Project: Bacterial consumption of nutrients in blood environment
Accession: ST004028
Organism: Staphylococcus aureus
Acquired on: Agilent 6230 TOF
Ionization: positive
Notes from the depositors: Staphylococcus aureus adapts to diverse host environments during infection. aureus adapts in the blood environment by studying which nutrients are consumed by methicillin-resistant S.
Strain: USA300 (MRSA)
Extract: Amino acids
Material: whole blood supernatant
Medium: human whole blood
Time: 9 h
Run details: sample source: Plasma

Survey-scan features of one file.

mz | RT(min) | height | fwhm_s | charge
822.543 | 4.45 | 2.7e4 | 38 | -
816.597 | 4.45 | 1.4e4 | 54 | -
782.063 | 4.45 | 1.1e4 | 30 | -
136.125 | 4.45 | 1.1e4 | 71 | -
564.357 | 4.45 | 9.0e3 | 17 | -
1129.496 | 4.45 | 7.8e3 | 638 | -
778.539 | 4.47 | 2.0e4 | 30 | 1
793.055 | 4.47 | 1.1e4 | 24 | -
904.540 | 4.47 | 1.1e4 | 37 | -
794.062 | 4.47 | 1.1e4 | 31 | -
271.100 | 4.47 | 9.5e3 | 15 | -
150.047 | 4.47 | 9.5e3 | 6 | -
204.128 | 4.47 | 8.8e3 | 46 | -
800.430 | 4.47 | 8.5e3 | 31 | -
770.590 | 4.49 | 1.5e4 | 61 | -
483.277 | 4.49 | 8.3e3 | 12 | -
673.304 | 4.50 | 3.5e4 | 35 | 1
823.547 | 4.50 | 1.2e4 | 40 | -
212.150 | 4.50 | 8.8e3 | 101 | -
836.594 | 4.50 | 6.9e3 | 29 | -
768.586 | 4.52 | 3.5e4 | 41 | -
745.564 | 4.52 | 7.7e3 | 29 | -
730.540 | 4.54 | 2.6e4 | 27 | 1
393.251 | 4.54 | 1.9e4 | 10 | -
175.057 | 4.54 | 1.7e4 | 8 | -
742.573 | 4.54 | 1.2e4 | 43 | 1
752.521 | 4.54 | 1.1e4 | 31 | -
125.065 | 4.54 | 9.9e3 | 46 | -
192.078 | 4.54 | 9.2e3 | 6 | -
549.239 | 4.54 | 7.1e3 | 6 | -
878.527 | 4.55 | 2.7e4 | 36 | -
732.554 | 4.55 | 2.2e4 | 37 | -
131.962 | 4.55 | 7.5e3 | 53 | -
272.260 | 4.59 | 2.0e4 | 20 | -
879.534 | 4.60 | 1.4e4 | 41 | 1
344.236 | 4.60 | 1.1e4 | 43 | -
769.583 | 4.62 | 2.3e4 | 37 | -
900.510 | 4.62 | 1.5e4 | 38 | 1
733.555 | 4.62 | 1.1e4 | 56 | -
770.064 | 4.62 | 1.1e4 | 23 | -
